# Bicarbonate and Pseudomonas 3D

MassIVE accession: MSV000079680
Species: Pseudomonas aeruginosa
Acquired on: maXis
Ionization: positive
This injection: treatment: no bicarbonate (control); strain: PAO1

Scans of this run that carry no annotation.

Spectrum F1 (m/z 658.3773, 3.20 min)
85.0450 [13.3] 86.0959 [58.0] 131.1177 [47.4] 155.1145 [13.9] 171.0798 [13.5] 173.1254 [16.9] 216.1010 [20.5] 217.1216 [67.3] 218.1241 [18.3] 225.1243 [14.9] 229.1172 [27.5] 231.0984 [100.0] 232.1025 [26.1] 242.1508 [87.2] 243.1627 [13.3] 270.1528 [17.7] 298.1413 [21.7] 299.1402 [17.7] 311.1738 [83.3] 312.1767 [21.3] 316.1480 [57.0] 329.1814 [59.4] 330.1925 [16.3] 342.3437 [15.5] 380.1757 [14.7] 401.2386 [16.1] 403.7018 [14.3] 411.2273 [20.9] 414.2713 [28.9] 424.2610 [38.2] 429.2332 [17.7] 442.2691 [28.1] 443.2712 [15.5] 527.7438 [13.3] 634.6615 [14.7] 658.3771 [16.5]

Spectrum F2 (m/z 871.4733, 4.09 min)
183.0602 [9.9] 213.0899 [10.1] 216.8582 [9.7] 223.1379 [10.3] 232.1679 [9.5] 247.1678 [12.1] 269.1423 [10.7] 298.1461 [9.7] 298.1733 [10.5] 316.0183 [9.3] 316.1584 [11.7] 326.1713 [23.4] 327.1773 [17.7] 342.2260 [11.3] 383.2165 [10.3] 411.2532 [11.9] 441.2019 [10.9] 441.2437 [9.9] 443.2483 [100.0] 444.2540 [18.1] 444.2608 [14.1] 508.2718 [9.9] 526.2884 [12.9] 530.2400 [9.5] 554.3130 [12.3] 557.3451 [12.7] 619.0251 [13.9] 621.3914 [11.9] 636.9180 [10.5] 639.3875 [10.3] 666.8737 [11.3] 708.4069 [10.5] 718.5053 [10.1] 755.4070 [9.9] 854.6253 [13.5] 871.4743 [31.4]

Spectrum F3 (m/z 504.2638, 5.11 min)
87.0475 [15.6] 123.0432 [14.0] 135.1246 [16.6] 187.8651 [10.5] 209.0096 [13.1] 209.1188 [11.0] 217.0954 [11.7] 246.1470 [10.5] 247.0460 [12.6] 265.1300 [13.5] 272.1606 [10.7] 281.1432 [9.1] 282.1707 [9.6] 286.9253 [11.5] 289.0133 [11.5] 290.9664 [15.0] 296.0472 [13.8] 300.1174 [9.8] 305.1348 [9.1] 309.2143 [12.2] 313.1380 [11.9] 353.1933 [14.0] 359.1618 [11.7] 363.2001 [10.3] 367.1124 [11.5] 367.2191 [20.3] 375.1655 [13.8] 378.3447 [15.0] 381.1646 [10.0] 385.0748 [14.0] 404.9528 [12.4] 442.2564 [13.3] 486.2473 [33.6] 486.2880 [12.6] 494.2813 [14.5] 504.2659 [100.0]

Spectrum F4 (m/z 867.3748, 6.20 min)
104.1084 [7.5] 249.1626 [4.9] 274.1318 [4.9] 287.1477 [4.8] 287.8554 [4.2] 310.7052 [5.4] 359.2184 [5.3] 369.0536 [4.8] 421.2229 [6.3] 422.1560 [6.5] 437.1842 [6.3] 437.2528 [4.5] 439.2335 [4.7] 441.2354 [4.9] 452.1497 [6.2] 453.1688 [100.0] 453.2663 [5.8] 454.1198 [6.2] 454.1717 [27.1] 454.2184 [4.8] 454.3122 [4.6] 455.1725 [15.5] 456.1768 [9.8] 486.9464 [4.7] 520.3632 [6.0] 527.0318 [5.8] 548.0878 [5.5] 548.2599 [5.3] 561.3694 [4.5] 566.4011 [6.1] 568.1385 [4.5] 573.9907 [4.7] 640.6448 [5.1] 755.3138 [5.0] 773.3274 [6.5] 840.6035 [5.2]

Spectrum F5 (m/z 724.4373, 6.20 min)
307.1869 [8.6] 307.2218 [10.7] 311.1644 [9.4] 314.7970 [10.5] 329.0549 [11.7] 349.2187 [9.9] 355.1274 [10.9] 377.0623 [12.8] 387.1685 [9.6] 389.1461 [13.6] 405.2490 [9.2] 405.3170 [10.1] 420.0879 [9.4] 437.1951 [100.0] 437.3110 [10.5] 438.1981 [25.6] 439.2042 [15.3] 443.1707 [11.3] 453.1617 [19.1] 455.1726 [10.1] 465.3389 [12.0] 471.1801 [12.6] 483.0329 [12.8] 488.8915 [9.9] 495.2497 [9.0] 505.1589 [11.5] 510.1122 [12.6] 530.1074 [11.1] 531.1514 [12.4] 532.9211 [9.4] 573.1290 [8.6] 587.1327 [10.9] 617.0733 [9.4] 625.2177 [9.2] 666.0784 [12.4] 673.2799 [11.7]

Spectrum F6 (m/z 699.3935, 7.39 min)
112.0467 [8.2] 121.1348 [10.2] 125.0047 [7.0] 161.8483 [11.3] 164.9201 [8.1] 169.0476 [7.0] 184.0724 [53.0] 211.0466 [7.1] 211.1343 [13.2] 221.0824 [6.9] 300.8450 [6.5] 313.2089 [7.5] 315.1115 [11.2] 316.1037 [10.9] 321.2021 [7.1] 326.8200 [6.3] 329.2118 [7.5] 333.1170 [9.8] 334.2754 [6.3] 347.2199 [6.3] 348.2569 [13.5] 377.2249 [6.7] 387.1339 [9.9] 392.3530 [6.5] 407.2805 [35.5] 408.2846 [17.4] 410.2991 [7.9] 503.2424 [12.7] 504.2567 [7.0] 509.1796 [6.5] 553.3348 [16.7] 554.3327 [9.2] 606.4302 [7.3] 679.3445 [6.7] 697.1788 [6.5] 699.3925 [100.0]

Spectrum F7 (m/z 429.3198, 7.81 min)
106.0708 [12.2] 106.0887 [14.5] 124.0729 [11.1] 133.1013 [16.1] 135.0484 [12.5] 144.0883 [10.2] 149.0795 [10.2] 184.0676 [17.5] 212.0409 [12.5] 216.0278 [14.5] 217.0457 [11.8] 229.0680 [9.3] 247.1586 [12.5] 266.1313 [13.6] 270.2001 [10.9] 275.2389 [12.2] 287.1747 [10.9] 294.1319 [11.1] 301.1447 [13.4] 322.2897 [10.4] 324.3271 [100.0] 325.3259 [36.3] 325.9255 [12.2] 326.3366 [10.2] 343.2125 [11.3] 343.2898 [10.2] 352.2006 [12.9] 355.2062 [9.8] 359.1960 [10.0] 371.7202 [10.7] 373.1818 [9.8] 383.2595 [10.7] 383.3296 [10.0] 391.3060 [8.8] 408.4567 [11.3] 429.3240 [55.8]

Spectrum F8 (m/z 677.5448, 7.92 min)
108.0494 [12.0] 109.0995 [8.3] 184.0762 [10.4] 185.1344 [8.6] 203.1063 [8.3] 231.0882 [8.3] 240.2452 [10.2] 250.2181 [8.1] 253.0844 [11.5] 279.0477 [8.1] 291.1939 [9.1] 304.2599 [21.1] 306.2751 [8.1] 311.2908 [8.6] 315.2770 [9.6] 317.7135 [10.9] 324.2233 [8.8] 341.1902 [10.1] 344.2334 [8.1] 347.2555 [21.3] 350.2693 [100.0] 351.0005 [8.9] 351.2732 [20.3] 363.2497 [10.4] 367.2842 [9.3] 373.2356 [8.5] 379.2266 [8.9] 383.1737 [8.6] 383.2393 [9.4] 387.2587 [9.8] 393.2549 [8.8] 422.7896 [11.7] 428.1689 [9.4] 449.2130 [8.9] 557.2283 [13.7] 588.0872 [8.6]

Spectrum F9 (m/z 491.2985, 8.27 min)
80.9509 [26.0] 82.0743 [30.7] 124.0918 [27.8] 126.0268 [21.2] 148.0885 [30.2] 184.8910 [26.9] 193.0139 [27.4] 195.1378 [26.0] 197.0780 [19.8] 199.0586 [30.2] 201.0548 [26.4] 203.1147 [21.2] 208.1743 [28.3] 235.0665 [23.6] 235.1671 [30.2] 242.2767 [34.0] 267.1310 [21.2] 299.2058 [25.5] 320.2411 [21.7] 322.2326 [21.7] 328.2082 [34.0] 337.2143 [28.3] 351.2835 [23.6] 379.3354 [33.5] 413.3313 [70.8] 413.3734 [22.2] 414.3447 [30.2] 435.2767 [21.7] 445.3370 [21.2] 446.3023 [34.4] 461.3300 [29.7] 474.4435 [24.1] 476.3462 [25.0] 488.5050 [24.5] 489.4456 [19.8] 491.2975 [100.0]

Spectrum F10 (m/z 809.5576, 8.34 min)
91.0748 [10.1] 134.0902 [9.7] 149.1497 [12.1] 164.9249 [10.5] 184.0735 [12.9] 185.0720 [11.3] 207.9964 [10.7] 221.0052 [10.1] 221.1086 [12.7] 227.2004 [12.9] 265.1636 [11.9] 297.2695 [10.7] 324.1048 [9.3] 332.1848 [10.1] 343.2306 [10.9] 347.2564 [9.5] 354.2177 [9.3] 361.2140 [11.9] 372.1608 [10.3] 373.2542 [11.7] 401.1896 [10.5] 413.1985 [9.1] 419.2367 [9.3] 429.2345 [11.3] 429.2921 [9.3] 442.2630 [15.0] 459.1250 [11.1] 465.3387 [12.5] 473.2922 [9.9] 504.5514 [10.1] 532.2375 [14.7] 543.9074 [12.1] 662.3897 [11.5] 726.5573 [10.7] 788.5527 [9.3] 809.5610 [100.0]

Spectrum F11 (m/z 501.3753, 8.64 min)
95.8789 [11.0] 99.0916 [10.1] 101.0562 [9.5] 123.1158 [8.5] 131.0314 [9.9] 179.0055 [10.1] 203.1398 [12.0] 217.1566 [10.7] 242.1741 [14.7] 251.1176 [8.5] 253.0680 [8.7] 259.1661 [9.1] 264.2694 [10.3] 273.2468 [10.1] 292.0113 [10.1] 300.6717 [11.2] 304.2323 [10.7] 321.2282 [9.1] 343.2191 [8.7] 349.2479 [8.9] 353.7609 [8.5] 357.2727 [8.3] 365.2139 [8.5] 366.2175 [8.9] 369.2899 [12.2] 385.2538 [11.4] 387.1718 [9.5] 389.3299 [11.8] 394.2519 [10.1] 436.2883 [9.7] 475.2829 [8.3] 476.8312 [9.5] 493.6577 [14.3] 495.9304 [9.3] 499.3536 [8.3] 501.3745 [100.0]

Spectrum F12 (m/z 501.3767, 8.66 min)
101.0746 [11.6] 111.0517 [14.7] 121.0692 [12.5] 123.0390 [10.9] 130.9658 [10.1] 139.0744 [10.7] 148.0862 [9.2] 151.0813 [14.2] 188.0535 [13.8] 192.0102 [12.7] 201.0381 [12.9] 202.1501 [9.4] 211.1131 [9.4] 223.0998 [10.9] 232.0775 [12.3] 238.1089 [10.7] 239.9036 [13.8] 241.1953 [11.2] 245.0634 [10.1] 251.1499 [8.8] 269.2276 [13.1] 277.0096 [9.6] 318.1072 [9.0] 321.2383 [11.2] 334.2791 [9.6] 337.0468 [12.7] 359.2002 [13.8] 365.2531 [10.5] 367.2046 [13.3] 396.3122 [11.4] 426.2425 [10.3] 434.3695 [13.3] 455.2921 [10.7] 460.3491 [10.3] 499.6041 [9.0] 501.3775 [100.0]

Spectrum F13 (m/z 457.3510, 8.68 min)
76.9613 [15.1] 95.0848 [8.9] 110.0610 [10.4] 116.9922 [7.9] 121.1042 [9.7] 124.0864 [6.0] 149.1307 [11.1] 184.9968 [9.0] 185.0184 [10.4] 192.1508 [6.7] 193.0998 [10.1] 199.1179 [8.4] 224.8848 [9.4] 260.1600 [10.7] 263.1858 [6.4] 266.2582 [8.0] 278.2186 [7.9] 293.2467 [6.4] 297.2805 [6.5] 323.2116 [5.7] 345.2340 [5.5] 346.2097 [7.7] 350.2975 [5.5] 372.2230 [5.7] 373.8508 [7.4] 375.2742 [7.7] 377.2715 [7.5] 395.3078 [7.5] 396.1620 [7.5] 409.2451 [6.5] 413.3328 [6.7] 437.2578 [7.4] 442.5107 [10.7] 449.2052 [6.2] 455.3032 [7.4] 457.3510 [100.0]

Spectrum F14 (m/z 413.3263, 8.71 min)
85.1002 [10.4] 95.0848 [11.2] 107.0888 [8.2] 123.0853 [9.9] 135.0809 [9.0] 140.0654 [8.9] 140.0937 [10.5] 154.9985 [11.9] 159.1162 [10.7] 165.1346 [11.4] 165.1653 [9.5] 175.1101 [7.5] 185.1427 [9.9] 191.1793 [12.0] 207.1233 [11.7] 212.2323 [9.4] 213.0855 [9.2] 217.1866 [8.2] 219.8251 [8.7] 223.0760 [7.7] 223.1532 [12.7] 247.2496 [9.9] 264.2735 [8.2] 271.2143 [11.0] 283.1638 [9.0] 286.7340 [14.1] 312.2914 [11.0] 316.2805 [8.4] 323.2579 [9.2] 328.1942 [8.0] 332.2325 [8.7] 349.2639 [10.7] 350.3159 [8.5] 366.3404 [8.4] 383.2366 [8.9] 413.3259 [100.0]

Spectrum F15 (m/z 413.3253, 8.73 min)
68.0832 [9.1] 83.0842 [9.5] 93.0739 [10.9] 95.0480 [11.7] 101.0686 [9.5] 105.0702 [15.8] 109.0788 [9.7] 109.0990 [12.8] 124.0775 [14.4] 140.0678 [13.2] 147.1130 [8.4] 173.1376 [13.0] 176.1190 [10.7] 180.1595 [13.0] 183.0363 [11.9] 183.1036 [12.5] 184.0759 [11.3] 184.9859 [9.3] 189.0579 [10.9] 193.0058 [12.3] 199.1430 [13.4] 228.2296 [10.1] 249.1253 [9.5] 266.2840 [9.7] 269.1558 [8.9] 278.1356 [10.7] 298.1583 [10.5] 298.8727 [9.3] 303.3013 [12.3] 324.3273 [10.7] 336.3028 [10.9] 379.2932 [10.3] 393.3340 [11.7] 395.2642 [8.9] 400.2990 [12.5] 413.3241 [100.0]

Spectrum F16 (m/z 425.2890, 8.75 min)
105.0659 [12.9] 109.0994 [16.0] 118.0803 [13.3] 121.1018 [12.9] 127.1158 [15.5] 131.0885 [11.7] 132.9865 [13.6] 135.0622 [15.5] 137.1284 [13.8] 147.1151 [10.2] 149.1425 [10.9] 150.0298 [10.9] 153.0617 [14.5] 167.0660 [13.6] 171.1083 [13.6] 184.8882 [10.7] 189.0139 [11.4] 210.9914 [11.9] 215.0122 [12.4] 217.1159 [10.9] 242.2828 [14.1] 249.2159 [12.6] 253.0779 [11.9] 256.2659 [12.6] 264.2634 [13.3] 292.2971 [12.6] 307.0650 [17.1] 324.3308 [32.2] 325.2331 [11.4] 326.3083 [49.8] 326.3430 [15.5] 362.2953 [12.1] 377.2552 [13.8] 405.3690 [11.2] 423.1981 [16.9] 425.2862 [100.0]

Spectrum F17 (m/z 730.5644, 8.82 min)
86.0949 [15.8] 89.0615 [10.4] 99.1134 [14.2] 117.0951 [9.8] 125.0044 [11.6] 132.0505 [9.6] 133.0874 [28.6] 154.1257 [12.9] 161.1179 [10.9] 165.0090 [9.5] 178.1184 [13.3] 182.1065 [11.3] 184.0739 [100.0] 186.0846 [10.1] 202.0365 [10.0] 255.2706 [17.5] 263.1301 [10.4] 266.1859 [10.0] 274.8856 [9.8] 306.2570 [10.3] 343.2671 [9.8] 343.3188 [10.0] 367.3139 [9.5] 375.2542 [10.1] 377.2613 [9.5] 377.3011 [9.6] 403.3260 [13.5] 406.2655 [9.8] 415.2734 [9.6] 425.1708 [9.3] 560.5005 [11.6] 562.0565 [10.4] 589.5180 [14.7] 591.5361 [11.6] 592.5335 [11.3] 713.5632 [11.6]

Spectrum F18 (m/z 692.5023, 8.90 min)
126.0511 [16.8] 184.0750 [13.3] 216.0304 [16.5] 225.1883 [15.3] 233.0833 [11.5] 252.0605 [15.3] 283.0159 [12.0] 303.2313 [13.5] 307.2327 [16.8] 315.1565 [16.5] 319.2632 [12.3] 326.9521 [15.0] 345.1295 [11.5] 352.1889 [13.0] 353.2528 [12.8] 355.2732 [14.3] 357.7540 [13.3] 361.2137 [13.5] 363.2985 [20.3] 364.1285 [15.3] 369.3321 [12.8] 378.2632 [12.5] 381.2924 [13.8] 385.2657 [13.3] 393.2227 [15.3] 394.3354 [16.8] 399.2130 [14.5] 432.1672 [15.5] 442.9778 [15.8] 477.3177 [13.3] 516.9178 [14.8] 616.3322 [12.8] 657.8491 [12.3] 667.5869 [13.3] 690.4856 [19.6] 692.5012 [100.0]

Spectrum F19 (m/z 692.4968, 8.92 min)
81.0349 [33.5] 172.1166 [29.8] 183.0306 [30.9] 184.0778 [62.8] 202.0397 [34.6] 247.1740 [36.1] 249.0777 [30.4] 268.1583 [27.2] 279.1104 [25.7] 286.3094 [33.0] 300.2929 [30.4] 311.3009 [36.1] 331.1421 [26.2] 331.2542 [26.7] 333.2071 [27.8] 333.2479 [25.7] 333.2907 [30.9] 343.2231 [26.2] 344.2255 [31.4] 361.2554 [31.9] 365.1459 [28.3] 375.2831 [25.1] 378.3175 [25.1] 380.6951 [28.8] 381.2732 [25.1] 385.1800 [29.3] 390.1936 [28.8] 393.3253 [28.8] 395.0578 [35.6] 409.1653 [27.8] 417.3421 [27.8] 435.4256 [36.7] 525.8730 [41.4] 591.5767 [40.9] 650.5485 [30.4] 692.5034 [100.0]

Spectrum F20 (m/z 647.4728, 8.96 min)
213.0843 [10.8] 220.9522 [14.3] 235.0209 [11.0] 247.1712 [10.3] 262.2575 [11.6] 277.1781 [9.7] 287.2388 [11.0] 289.1927 [9.9] 295.1726 [9.6] 305.0171 [10.8] 305.2011 [10.5] 307.1976 [14.7] 316.9558 [9.2] 317.2708 [9.2] 321.2344 [9.0] 326.2957 [10.3] 333.2748 [21.3] 334.2811 [10.1] 335.2134 [14.0] 335.2638 [19.1] 343.2862 [9.6] 362.2464 [9.2] 363.2421 [10.7] 365.2300 [10.5] 369.2716 [11.2] 372.3030 [9.6] 377.3002 [15.3] 384.4202 [9.0] 390.3001 [16.7] 393.2746 [9.4] 399.2693 [11.2] 405.2573 [10.8] 421.2216 [10.3] 457.2831 [11.6] 627.5015 [9.7] 647.4724 [100.0]

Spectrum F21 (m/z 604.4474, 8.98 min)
104.1065 [40.3] 111.1144 [32.8] 121.1084 [30.6] 157.0916 [30.1] 164.9302 [28.0] 184.9046 [36.0] 201.0915 [36.0] 232.9320 [29.6] 237.1068 [45.2] 275.1598 [26.9] 279.2038 [31.2] 282.1744 [41.9] 287.2422 [31.7] 293.2122 [47.3] 319.2186 [26.4] 319.2602 [29.6] 321.1596 [30.1] 321.2026 [28.0] 321.2753 [29.0] 332.2286 [34.4] 332.2617 [30.6] 346.1205 [34.4] 348.2613 [29.0] 349.3342 [28.0] 359.2563 [29.6] 377.3173 [35.0] 393.2036 [32.3] 401.1223 [27.4] 426.3857 [31.2] 429.2555 [30.6] 478.3527 [28.5] 487.4118 [29.6] 527.8904 [28.5] 559.4453 [30.1] 574.8153 [30.6] 604.4467 [100.0]

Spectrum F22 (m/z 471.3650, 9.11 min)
79.0537 [9.1] 129.0978 [11.3] 137.1026 [13.1] 140.0721 [11.0] 141.0596 [8.4] 147.1174 [19.9] 151.1127 [10.7] 159.0807 [10.2] 161.0927 [8.1] 165.1623 [9.9] 172.0065 [9.2] 172.1265 [9.5] 184.0754 [9.1] 187.9467 [8.3] 199.0584 [8.1] 210.0856 [8.9] 219.2120 [8.6] 224.2110 [8.9] 227.1972 [8.6] 242.2114 [10.0] 247.0895 [8.6] 298.2400 [9.5] 333.9803 [8.1] 349.3930 [8.6] 363.2946 [11.5] 367.2874 [8.3] 371.2561 [8.6] 378.1202 [9.4] 381.2964 [10.2] 390.1542 [9.1] 409.1794 [8.4] 415.3181 [11.2] 468.5359 [15.1] 469.3692 [8.1] 469.5156 [9.9] 471.3676 [100.0]

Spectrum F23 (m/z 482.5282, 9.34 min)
96.0153 [14.0] 97.0817 [13.8] 101.0716 [16.3] 112.0864 [18.6] 114.0967 [12.6] 134.0499 [15.6] 165.1674 [13.5] 172.1003 [12.6] 172.1186 [11.9] 173.1345 [12.8] 195.1320 [12.4] 197.9241 [11.5] 201.1278 [16.5] 203.1088 [13.3] 226.2511 [11.9] 227.1432 [16.1] 228.2711 [12.8] 233.2320 [12.8] 240.2633 [13.5] 254.2836 [24.8] 257.2721 [15.1] 265.2204 [12.2] 269.1877 [13.5] 282.3255 [18.1] 286.2588 [11.5] 300.2721 [11.9] 319.3164 [12.6] 332.4091 [12.8] 383.1422 [12.8] 423.2753 [13.3] 464.5295 [18.1] 465.5154 [23.4] 467.3300 [13.1] 480.5101 [21.6] 480.5450 [43.8] 482.5277 [100.0]

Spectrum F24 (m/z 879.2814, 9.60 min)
128.1458 [2.5] 172.1160 [3.5] 262.9629 [2.0] 286.0366 [2.5] 328.9469 [2.1] 333.3308 [2.5] 351.6786 [2.1] 471.1060 [100.0] 471.1670 [3.8] 472.1096 [29.6] 473.1042 [43.6] 474.1053 [17.2] 475.1007 [5.3] 555.8260 [2.7] 617.5181 [2.0] 690.6494 [2.6]

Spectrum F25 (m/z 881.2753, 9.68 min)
116.0523 [6.4] 117.0583 [8.4] 172.1172 [6.2] 184.0811 [5.9] 199.1646 [5.3] 245.0591 [5.7] 278.1542 [5.3] 311.3072 [6.4] 350.1358 [7.6] 359.2851 [6.4] 395.3138 [5.3] 422.0771 [5.6] 433.2704 [6.1] 443.3410 [6.9] 443.4791 [6.2] 460.2020 [6.3] 471.1055 [100.0] 472.1062 [30.3] 473.1013 [47.6] 474.1053 [14.3] 475.1008 [10.0] 476.1037 [6.4] 483.5428 [5.3] 550.9471 [6.3] 551.4091 [5.4] 564.7638 [5.4] 581.6962 [6.1] 603.5230 [12.2] 621.5234 [5.7] 659.3220 [5.8] 660.5271 [5.3] 781.4721 [5.5] 785.4836 [5.5] 878.6080 [5.7] 879.4883 [5.5] 879.6315 [6.2]

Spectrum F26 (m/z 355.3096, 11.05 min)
79.8758 [9.6] 91.0557 [13.7] 92.0237 [15.0] 109.0660 [9.6] 128.0788 [10.7] 141.9177 [10.2] 148.0894 [11.7] 149.0961 [15.4] 149.1325 [10.9] 152.1160 [11.3] 158.0780 [12.7] 158.1118 [15.8] 161.0698 [12.3] 165.1340 [11.3] 169.0447 [15.4] 170.0437 [11.3] 171.0931 [23.6] 172.1419 [10.0] 173.0586 [14.3] 183.1164 [10.0] 203.1851 [8.8] 207.1254 [12.1] 214.1790 [11.3] 230.1337 [12.1] 232.0858 [10.0] 246.9737 [9.6] 258.2133 [12.3] 284.1605 [12.3] 291.2304 [9.2] 295.1684 [11.5] 299.1432 [9.0] 308.1765 [12.7] 309.1509 [9.4] 319.2593 [9.4] 353.1330 [9.4] 355.3094 [100.0]

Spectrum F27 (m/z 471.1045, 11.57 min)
67.8814 [16.8] 104.0515 [19.7] 109.1042 [21.4] 116.0513 [66.1] 117.0477 [15.4] 128.1441 [15.4] 137.0653 [13.9] 167.0683 [13.9] 172.1150 [100.0] 191.1430 [14.5] 212.1998 [13.9] 226.2184 [17.1] 226.2513 [15.9] 228.1809 [18.8] 230.0554 [16.2] 241.0495 [13.9] 244.2574 [14.8] 271.0727 [14.5] 273.1548 [17.4] 286.0365 [13.9] 297.1115 [17.4] 303.3039 [13.9] 335.2600 [16.8] 342.1815 [14.2] 361.3080 [14.5] 389.9773 [13.9] 394.4453 [13.9] 413.2303 [14.5] 416.4164 [15.9] 450.5106 [15.1] 468.5043 [48.1] 468.5474 [22.9] 469.3548 [20.9] 469.4051 [27.2] 469.5148 [29.9] 471.1003 [15.1]

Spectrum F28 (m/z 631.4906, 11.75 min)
73.9328 [17.0] 109.1015 [17.5] 121.0690 [15.4] 121.1149 [23.1] 124.1194 [15.9] 133.0851 [13.0] 144.0787 [19.1] 157.1039 [13.3] 163.0363 [16.7] 167.1431 [15.9] 179.1095 [16.7] 184.8937 [17.5] 202.8598 [15.4] 258.1659 [13.8] 264.2634 [17.0] 277.2143 [20.4] 279.2468 [14.1] 293.1406 [17.5] 293.1814 [13.8] 301.2239 [14.1] 307.2636 [13.5] 312.0978 [14.1] 328.1289 [18.6] 335.2314 [17.0] 340.2910 [15.1] 347.2885 [21.2] 352.2564 [15.1] 356.6686 [15.1] 374.2383 [13.3] 375.2497 [14.6] 475.7344 [13.8] 583.5643 [14.6] 614.2275 [15.4] 628.5621 [14.9] 629.4780 [100.0] 631.4900 [50.9]

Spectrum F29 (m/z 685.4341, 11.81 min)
101.8669 [1.4] 121.1035 [1.0] 123.1133 [1.3] 175.0855 [1.0] 184.0757 [2.1] 225.0461 [1.6] 268.1575 [1.0] 276.0760 [0.9] 289.1982 [0.9] 301.2159 [1.0] 343.2281 [1.1] 355.0924 [1.2] 359.1041 [1.0] 359.2524 [0.9] 360.0200 [0.9] 369.1096 [0.9] 371.1632 [0.9] 495.2805 [1.7] 496.2648 [3.0] 498.2960 [0.9] 530.5357 [0.9] 549.5992 [1.3] 552.3315 [2.2] 553.3387 [1.4] 607.3939 [1.0] 608.3958 [1.2] 610.3926 [1.8] 617.5084 [1.4] 663.4497 [2.5] 664.4614 [2.3] 665.4573 [2.3] 666.4544 [1.9] 683.1335 [1.3] 683.4109 [1.0] 683.5128 [1.0] 685.4338 [100.0]

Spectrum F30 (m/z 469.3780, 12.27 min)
81.0705 [10.5] 95.0834 [11.6] 104.9720 [13.8] 107.0616 [12.7] 116.0506 [34.1] 117.0563 [10.9] 123.0959 [12.7] 141.1326 [10.3] 147.1221 [11.8] 150.1026 [13.1] 161.1418 [17.2] 162.9978 [12.9] 172.1188 [25.1] 173.1185 [10.9] 183.0007 [16.4] 203.1114 [16.2] 219.0028 [12.0] 220.0601 [12.0] 236.2682 [12.9] 240.2692 [11.8] 242.2915 [10.7] 252.2653 [12.9] 254.2836 [15.5] 256.2590 [10.3] 258.1238 [10.9] 296.3340 [13.5] 299.1225 [10.5] 375.2610 [10.9] 413.1983 [12.7] 427.3353 [11.4] 437.4804 [10.9] 452.2502 [12.2] 466.3761 [16.6] 466.5341 [100.0] 467.5427 [31.2] 469.3725 [22.9]
